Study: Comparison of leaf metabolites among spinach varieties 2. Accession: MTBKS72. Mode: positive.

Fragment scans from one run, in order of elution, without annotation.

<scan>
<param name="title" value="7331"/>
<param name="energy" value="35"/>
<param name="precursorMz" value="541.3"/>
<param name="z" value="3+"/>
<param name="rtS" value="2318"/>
<productMz>737.5 736.8 680.4 525.9 509.9 498.1 491.6</productMz>
<abundance>9.2 100.0 3.8 8.6 10.5 4.0 9.8</abundance>
</scan>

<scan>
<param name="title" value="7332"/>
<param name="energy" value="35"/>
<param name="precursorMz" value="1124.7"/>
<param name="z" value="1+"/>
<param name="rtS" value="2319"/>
<productMz>1106.7 1105.8 1096.7 1067.7 1066.7 1065.8 1038.8 995.7 994.7</productMz>
<abundance>27.1 13.2 3.5 3.6 100.0 64.9 3.8 7.9 5.9</abundance>
</scan>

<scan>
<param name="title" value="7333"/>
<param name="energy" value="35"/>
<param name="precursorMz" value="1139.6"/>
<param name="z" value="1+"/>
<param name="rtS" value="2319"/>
<productMz>1121.6 1081.6 1010.5</productMz>
<abundance>38.5 100.0 3.8</abundance>
</scan>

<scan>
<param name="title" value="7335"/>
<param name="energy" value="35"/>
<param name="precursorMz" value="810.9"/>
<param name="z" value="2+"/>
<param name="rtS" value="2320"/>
<productMz>1222.7 1221.6 1165.6 1164.5 1066.5 1065.5 994.5 801.6 793.7 792.8 789.0 788.1 737.0 736.4 727.6 723.1 722.4 680.5 679.8 666.5 665.8</productMz>
<abundance>5.8 9.7 15.3 27.7 5.4 11.6 6.2 6.8 14.0 4.2 3.8 29.2 75.5 100.0 8.6 11.6 11.3 44.4 49.2 10.1 11.6</abundance>
</scan>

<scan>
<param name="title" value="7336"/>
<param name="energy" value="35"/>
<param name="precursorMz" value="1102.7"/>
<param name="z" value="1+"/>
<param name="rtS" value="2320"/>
<productMz>1084.6 1083.6 1044.4 1043.4 989.6 971.4 893.4 892.5 891.6 834.5 746.3 745.3 666.4 665.3 648.3 647.3 632.4 608.3 607.2 599.4 598.3 536.2 504.2 487.3 486.3 485.2 392.2 340.3 339.2</productMz>
<abundance>41.9 16.2 29.5 14.0 5.3 7.7 6.7 13.6 10.0 4.6 3.5 3.8 91.0 100.0 27.4 25.1 4.5 6.6 6.0 5.6 5.5 4.4 7.6 10.4 26.5 20.5 3.1 3.1 8.6</abundance>
</scan>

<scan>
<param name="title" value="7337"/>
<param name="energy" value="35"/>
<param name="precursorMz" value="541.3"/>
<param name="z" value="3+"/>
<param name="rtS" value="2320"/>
<productMz>737.5 736.8 680.3 525.9 509.9 498.1 491.5</productMz>
<abundance>5.1 100.0 5.8 6.3 11.7 5.1 13.5</abundance>
</scan>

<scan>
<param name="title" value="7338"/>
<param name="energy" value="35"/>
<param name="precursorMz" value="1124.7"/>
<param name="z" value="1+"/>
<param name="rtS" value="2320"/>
<productMz>1106.7 1105.7 1096.8 1066.7 1065.7 1038.7 995.6 994.6</productMz>
<abundance>25.8 14.6 3.7 100.0 66.8 3.3 6.6 4.3</abundance>
</scan>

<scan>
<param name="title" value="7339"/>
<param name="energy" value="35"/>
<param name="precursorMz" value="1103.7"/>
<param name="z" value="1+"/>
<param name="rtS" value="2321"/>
<productMz>1085.6 1084.7 1075.6 1045.5 1044.5 990.3 972.6 971.6 894.4 893.5 892.4 667.3 666.4 665.4 649.4 648.3 647.4 634.3 609.3 608.4 607.5 599.4 537.2 536.2 504.2 488.3 487.3 486.4 485.3 340.2 339.2</productMz>
<abundance>50.1 20.9 5.4 19.6 11.7 8.9 9.1 4.1 11.2 12.4 6.8 62.1 100.0 55.6 26.4 29.2 12.6 7.7 8.2 12.8 5.6 4.5 4.7 5.9 3.1 3.5 17.9 22.1 15.3 4.3 6.2</abundance>
</scan>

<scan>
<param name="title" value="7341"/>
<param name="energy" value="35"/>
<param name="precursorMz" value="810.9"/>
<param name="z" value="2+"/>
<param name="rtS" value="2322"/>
<productMz>1222.6 1221.6 1166.5 1165.6 1164.6 1066.5 1065.5 995.4 994.4 802.2 794.0 793.2 788.7 787.9 737.0 736.4 727.9 722.7 680.5 679.9 671.1 666.1 456.2 439.2 421.3 308.3</productMz>
<abundance>9.2 11.7 4.3 18.0 26.5 7.4 12.9 3.1 7.0 3.5 3.5 14.0 17.9 19.9 93.7 100.0 7.1 20.3 33.4 46.2 3.5 26.5 3.3 4.1 3.0 3.1</abundance>
</scan>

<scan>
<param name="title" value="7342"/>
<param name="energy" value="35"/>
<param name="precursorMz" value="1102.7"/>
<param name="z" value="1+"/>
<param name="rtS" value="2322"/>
<productMz>1084.6 1083.6 1044.4 1043.4 989.5 988.5 970.4 892.4 891.4 666.4 665.3 648.3 647.4 632.3 607.3 536.3 504.3 486.3 485.3 391.3 339.2</productMz>
<abundance>21.1 24.6 8.3 14.6 3.1 3.2 5.5 12.0 6.4 33.9 100.0 11.8 29.1 5.8 5.9 3.3 4.5 14.7 20.1 3.9 5.8</abundance>
</scan>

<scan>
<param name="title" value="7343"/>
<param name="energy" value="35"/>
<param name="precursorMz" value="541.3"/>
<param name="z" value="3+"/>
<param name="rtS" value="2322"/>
<productMz>737.5 736.8 680.2 525.8 509.9 498.0 491.5</productMz>
<abundance>7.7 100.0 6.0 8.2 8.1 4.3 13.4</abundance>
</scan>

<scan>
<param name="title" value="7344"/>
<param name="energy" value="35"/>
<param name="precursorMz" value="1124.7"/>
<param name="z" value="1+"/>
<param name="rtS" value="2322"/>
<productMz>1106.7 1105.7 1095.7 1066.7 1065.7 1038.7 995.7 994.6</productMz>
<abundance>24.5 21.6 3.3 100.0 88.9 4.4 6.5 7.3</abundance>
</scan>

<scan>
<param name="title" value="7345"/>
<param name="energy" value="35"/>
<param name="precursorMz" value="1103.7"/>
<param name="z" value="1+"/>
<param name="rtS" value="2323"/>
<productMz>1085.7 1085.1 1075.6 1045.4 1044.6 990.7 972.1 894.5 893.6 891.6 875.8 836.3 835.1 747.3 667.4 666.4 665.4 649.3 648.4 647.5 609.4 608.4 607.6 599.2 537.1 536.2 514.2 505.5 504.5 487.3 486.2 485.4 392.2 391.2 340.2 339.2</productMz>
<abundance>52.0 19.6 9.5 26.1 9.7 6.2 15.1 7.6 8.7 3.9 4.2 4.9 5.6 5.1 79.9 100.0 45.6 22.3 31.8 18.7 4.7 15.8 6.9 4.9 4.4 4.2 4.4 5.3 3.8 16.2 23.7 14.3 6.2 7.0 8.2 14.6</abundance>
</scan>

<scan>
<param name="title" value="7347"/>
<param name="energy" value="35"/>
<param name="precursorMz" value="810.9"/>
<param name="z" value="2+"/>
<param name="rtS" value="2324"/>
<productMz>1221.6 1165.5 1164.5 1066.4 1065.5 994.6 802.2 793.3 788.7 788.0 737.5 736.6 727.7 722.6 680.5 679.8 666.1 308.2</productMz>
<abundance>7.7 9.1 17.0 4.2 9.2 4.6 3.8 6.2 7.3 8.5 10.1 100.0 7.4 12.4 24.2 25.5 12.9 3.5</abundance>
</scan>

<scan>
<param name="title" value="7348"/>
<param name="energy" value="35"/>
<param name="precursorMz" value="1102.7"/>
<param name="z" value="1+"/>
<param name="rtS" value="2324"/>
<productMz>1084.7 1083.6 1044.6 1043.4 988.5 971.4 970.4 892.5 891.5 746.2 745.3 666.4 665.3 648.4 647.3 608.5 607.4 514.4 504.3 486.3 485.3 391.4 372.1 339.2</productMz>
<abundance>21.9 16.6 8.3 12.6 3.3 4.6 4.5 8.4 7.9 3.1 3.5 38.2 100.0 14.3 29.6 3.0 9.6 3.8 4.7 13.6 22.4 4.0 3.0 3.9</abundance>
</scan>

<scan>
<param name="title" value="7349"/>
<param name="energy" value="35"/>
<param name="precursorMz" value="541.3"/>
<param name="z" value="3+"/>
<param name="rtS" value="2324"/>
<productMz>737.4 736.8 680.3 525.9 509.9 491.6</productMz>
<abundance>11.6 100.0 4.2 6.9 11.3 14.7</abundance>
</scan>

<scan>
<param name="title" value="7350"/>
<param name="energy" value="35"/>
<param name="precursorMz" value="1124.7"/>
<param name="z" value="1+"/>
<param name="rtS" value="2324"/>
<productMz>1106.7 1105.7 1096.7 1095.7 1066.6 1065.7 1038.7 995.7 994.6 864.5</productMz>
<abundance>24.7 22.4 3.5 3.5 100.0 90.6 4.4 6.8 7.0 3.1</abundance>
</scan>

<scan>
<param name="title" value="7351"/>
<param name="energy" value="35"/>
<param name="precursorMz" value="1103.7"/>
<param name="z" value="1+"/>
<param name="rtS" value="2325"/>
<productMz>1085.7 1084.7 1075.1 1045.4 1044.3 990.4 989.4 972.6 971.8 893.4 892.3 876.4 875.5 667.4 666.3 665.3 649.3 648.2 647.2 609.4 608.4 607.7 600.3 599.5 515.1 505.3 487.3 486.3 485.3 357.3 340.4 339.3</productMz>
<abundance>47.9 20.2 6.1 32.5 7.3 6.1 4.0 5.1 6.7 13.4 6.1 5.9 5.9 65.4 100.0 44.3 19.3 32.8 15.3 11.6 3.3 7.7 3.0 3.5 3.3 4.4 17.8 25.3 10.1 4.2 4.2 6.7</abundance>
</scan>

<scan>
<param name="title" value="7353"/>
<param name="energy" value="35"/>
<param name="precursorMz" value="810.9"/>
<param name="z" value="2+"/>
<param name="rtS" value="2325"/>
<productMz>1223.6 1222.6 1221.6 1166.7 1165.5 1164.6 1066.5 1065.6 995.6 994.6 801.7 793.5 792.9 788.9 788.1 737.0 736.4 728.6 727.7 722.6 680.2 666.1 626.5 439.3 308.1</productMz>
<abundance>3.2 6.5 12.1 5.1 12.0 30.3 8.0 14.0 3.4 6.5 5.4 11.5 4.8 4.4 33.8 84.6 100.0 3.4 6.9 21.4 90.8 23.1 3.1 4.0 3.3</abundance>
</scan>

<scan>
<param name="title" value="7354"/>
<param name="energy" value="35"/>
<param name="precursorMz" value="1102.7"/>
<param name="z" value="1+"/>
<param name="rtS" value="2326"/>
<productMz>1084.7 1083.7 1044.5 1043.4 988.6 971.6 970.5 892.4 891.4 745.4 666.4 665.3 648.3 647.3 632.4 608.4 607.3 598.3 536.7 504.4 486.3 485.3 391.2 357.4 339.3</productMz>
<abundance>25.0 26.2 10.5 15.3 5.0 5.8 6.5 11.7 6.8 5.1 47.5 100.0 19.8 35.5 3.4 3.0 10.9 3.9 3.3 6.8 20.7 24.4 3.3 3.7 7.4</abundance>
</scan>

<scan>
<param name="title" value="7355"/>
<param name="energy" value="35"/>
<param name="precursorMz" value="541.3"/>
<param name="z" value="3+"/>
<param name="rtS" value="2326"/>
<productMz>737.4 736.8 680.2 526.0 509.9 498.2 491.6</productMz>
<abundance>13.3 100.0 5.6 7.9 9.5 3.7 11.3</abundance>
</scan>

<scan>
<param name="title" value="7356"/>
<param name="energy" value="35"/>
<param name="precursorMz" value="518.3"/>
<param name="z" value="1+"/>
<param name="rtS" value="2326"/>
<productMz>500.3 184.1</productMz>
<abundance>53.4 100.0</abundance>
</scan>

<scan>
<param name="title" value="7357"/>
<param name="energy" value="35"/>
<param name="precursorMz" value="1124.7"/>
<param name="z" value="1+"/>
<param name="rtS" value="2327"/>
<productMz>1106.7 1105.7 1096.7 1095.7 1066.6 1065.6 1038.6 1037.7 995.6 994.6</productMz>
<abundance>26.0 23.9 3.7 3.8 100.0 96.2 3.0 3.1 7.4 7.4</abundance>
</scan>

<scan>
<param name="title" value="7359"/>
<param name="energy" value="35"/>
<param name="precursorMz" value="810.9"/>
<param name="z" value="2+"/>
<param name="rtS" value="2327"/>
<productMz>1222.6 1221.5 1165.6 1164.5 1066.5 1065.5 994.3 801.7 793.3 788.6 787.8 737.5 736.6 727.7 722.6 680.9 680.1 666.1</productMz>
<abundance>5.3 5.5 9.2 16.5 3.6 6.4 3.4 3.3 7.3 10.9 13.5 5.1 100.0 4.1 11.3 4.4 46.9 12.5</abundance>
</scan>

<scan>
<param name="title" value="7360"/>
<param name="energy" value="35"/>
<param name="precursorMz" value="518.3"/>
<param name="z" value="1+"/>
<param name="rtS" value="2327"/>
<productMz>500.4 184.1</productMz>
<abundance>53.0 100.0</abundance>
</scan>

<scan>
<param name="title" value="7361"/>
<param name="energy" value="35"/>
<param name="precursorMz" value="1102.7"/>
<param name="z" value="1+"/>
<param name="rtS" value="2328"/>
<productMz>1084.6 1083.6 1074.0 1044.4 1043.5 989.4 971.0 970.3 893.4 892.4 891.3 835.4 834.5 746.4 745.3 666.3 665.3 648.3 647.3 633.4 608.5 607.4 504.3 487.3 486.2 485.3 391.2 357.1 339.2</productMz>
<abundance>43.5 12.0 6.0 15.3 10.3 4.1 3.9 3.6 8.9 13.0 3.4 3.1 3.3 3.1 4.2 78.6 100.0 22.0 31.2 3.7 9.0 9.8 4.2 6.1 25.7 24.7 4.0 3.7 8.7</abundance>
</scan>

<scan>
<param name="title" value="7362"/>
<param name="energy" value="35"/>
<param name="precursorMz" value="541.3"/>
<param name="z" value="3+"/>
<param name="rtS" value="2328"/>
<productMz>736.9 680.3 525.9 510.0 498.1 491.6</productMz>
<abundance>100.0 4.9 4.5 8.6 4.6 15.6</abundance>
</scan>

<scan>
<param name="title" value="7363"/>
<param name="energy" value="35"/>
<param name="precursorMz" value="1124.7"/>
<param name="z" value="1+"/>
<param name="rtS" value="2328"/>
<productMz>1106.8 1105.9 1096.7 1066.6 1065.6 1038.7 995.6 994.6</productMz>
<abundance>21.7 18.8 4.4 100.0 65.3 3.4 5.3 4.4</abundance>
</scan>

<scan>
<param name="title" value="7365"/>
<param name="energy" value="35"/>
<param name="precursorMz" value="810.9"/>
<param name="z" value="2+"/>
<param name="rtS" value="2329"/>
<productMz>1222.7 1221.6 1165.6 1164.6 1066.6 1065.5 994.5 802.0 793.6 792.8 789.0 788.1 737.0 736.4 728.3 727.6 722.6 681.0 680.1 671.2 666.6 665.8 456.2 308.3</productMz>
<abundance>8.8 13.3 14.4 27.4 6.3 12.2 5.9 4.5 13.4 4.5 8.9 32.2 71.0 100.0 4.8 7.0 22.6 7.0 91.4 4.1 13.0 13.0 3.9 5.4</abundance>
</scan>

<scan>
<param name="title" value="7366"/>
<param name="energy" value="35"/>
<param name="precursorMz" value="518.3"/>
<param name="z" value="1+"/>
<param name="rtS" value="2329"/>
<productMz>500.4 184.1</productMz>
<abundance>54.7 100.0</abundance>
</scan>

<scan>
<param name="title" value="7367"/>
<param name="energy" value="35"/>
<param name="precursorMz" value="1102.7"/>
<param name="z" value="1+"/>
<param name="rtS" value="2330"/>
<productMz>1084.6 1083.6 1044.6 1043.5 989.5 971.4 970.5 892.4 891.4 834.4 745.4 666.3 665.3 648.3 647.3 608.4 607.3 598.4 504.3 486.3 485.4 372.2 339.3</productMz>
<abundance>27.1 24.9 9.7 10.4 3.5 5.6 6.4 9.5 7.4 3.2 3.0 46.3 100.0 16.5 29.0 3.0 10.0 4.4 5.4 14.4 23.3 4.1 10.0</abundance>
</scan>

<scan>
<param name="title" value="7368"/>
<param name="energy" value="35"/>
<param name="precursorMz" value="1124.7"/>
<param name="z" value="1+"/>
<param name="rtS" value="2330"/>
<productMz>1106.7 1105.7 1096.7 1095.7 1066.6 1065.7 1038.7 1037.7 995.6 994.6</productMz>
<abundance>26.3 21.9 4.6 3.1 94.0 100.0 3.4 3.5 7.3 7.1</abundance>
</scan>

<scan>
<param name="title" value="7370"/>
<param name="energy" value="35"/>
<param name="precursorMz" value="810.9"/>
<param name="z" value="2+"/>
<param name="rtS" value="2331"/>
<productMz>1222.5 1221.7 1165.6 1164.5 1066.5 1065.5 994.4 801.7 793.8 792.9 789.0 788.1 737.0 736.3 728.6 727.8 723.5 722.7 681.1 680.1 666.5 665.9 308.2</productMz>
<abundance>4.6 11.5 15.0 27.7 5.2 9.9 6.2 5.6 12.8 5.8 4.7 28.2 68.8 100.0 4.6 9.3 3.3 17.7 8.1 84.2 9.6 13.1 4.7</abundance>
</scan>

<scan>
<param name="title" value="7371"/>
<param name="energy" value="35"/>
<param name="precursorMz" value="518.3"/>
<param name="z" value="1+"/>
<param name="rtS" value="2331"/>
<productMz>500.4 184.1</productMz>
<abundance>57.2 100.0</abundance>
</scan>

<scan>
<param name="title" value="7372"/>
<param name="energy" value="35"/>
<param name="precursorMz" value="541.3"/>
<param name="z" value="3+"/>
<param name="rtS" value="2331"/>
<productMz>737.0 736.3 680.1 525.7 510.1 509.5 497.9 491.5 482.1</productMz>
<abundance>100.0 47.9 5.4 5.7 5.8 3.2 7.6 18.0 5.0</abundance>
</scan>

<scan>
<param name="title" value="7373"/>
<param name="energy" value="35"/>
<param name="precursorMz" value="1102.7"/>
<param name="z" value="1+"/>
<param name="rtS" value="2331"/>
<productMz>1084.7 1083.9 1044.4 1043.5 989.6 971.5 893.5 892.4 891.3 860.1 746.2 666.3 665.3 648.4 647.3 633.6 608.4 607.3 598.3 515.3 514.3 504.1 487.3 486.3 485.3 339.3</productMz>
<abundance>40.4 9.5 28.4 6.3 4.4 7.8 5.3 5.1 3.9 4.1 4.6 100.0 82.5 26.9 21.5 3.1 6.4 9.6 3.7 3.1 5.1 3.1 4.7 18.5 15.9 7.7</abundance>
</scan>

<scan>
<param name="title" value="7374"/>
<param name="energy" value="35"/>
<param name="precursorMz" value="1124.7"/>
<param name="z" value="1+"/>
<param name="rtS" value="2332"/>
<productMz>1106.7 1105.7 1096.7 1095.6 1066.6 1065.6 1038.7 1037.6 995.6 994.6</productMz>
<abundance>24.4 23.4 3.8 3.1 98.5 100.0 4.4 4.0 6.7 7.7</abundance>
</scan>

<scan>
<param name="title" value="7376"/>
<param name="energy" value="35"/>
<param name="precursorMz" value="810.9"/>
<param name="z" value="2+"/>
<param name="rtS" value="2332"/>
<productMz>1222.8 1221.6 1166.7 1165.6 1164.6 1066.6 1065.5 994.5 801.6 794.1 793.2 789.0 788.1 737.0 736.3 728.5 727.5 722.6 681.0 680.1 671.4 666.1 439.3 308.2</productMz>
<abundance>6.8 10.4 4.7 14.9 31.4 9.2 12.7 5.7 7.6 3.5 16.4 6.1 36.7 87.8 100.0 3.2 9.2 25.4 8.3 82.7 3.0 25.2 3.3 4.7</abundance>
</scan>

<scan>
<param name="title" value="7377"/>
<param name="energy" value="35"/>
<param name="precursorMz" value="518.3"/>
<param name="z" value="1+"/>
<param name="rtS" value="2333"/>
<productMz>500.3 184.1</productMz>
<abundance>62.8 100.0</abundance>
</scan>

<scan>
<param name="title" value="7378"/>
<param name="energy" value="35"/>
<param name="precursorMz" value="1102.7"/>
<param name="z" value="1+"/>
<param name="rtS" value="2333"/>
<productMz>1084.6 1083.5 1044.5 1043.4 989.6 988.5 971.7 970.6 892.4 891.5 745.2 666.3 665.3 648.4 647.3 632.4 608.4 607.3 598.3 504.4 487.4 486.3 485.3 391.4 339.3</productMz>
<abundance>27.5 16.6 9.3 10.8 3.1 4.1 3.8 9.5 13.6 8.0 3.0 35.3 100.0 15.6 30.5 3.6 5.2 9.8 3.2 3.6 4.7 16.0 19.2 3.5 5.0</abundance>
</scan>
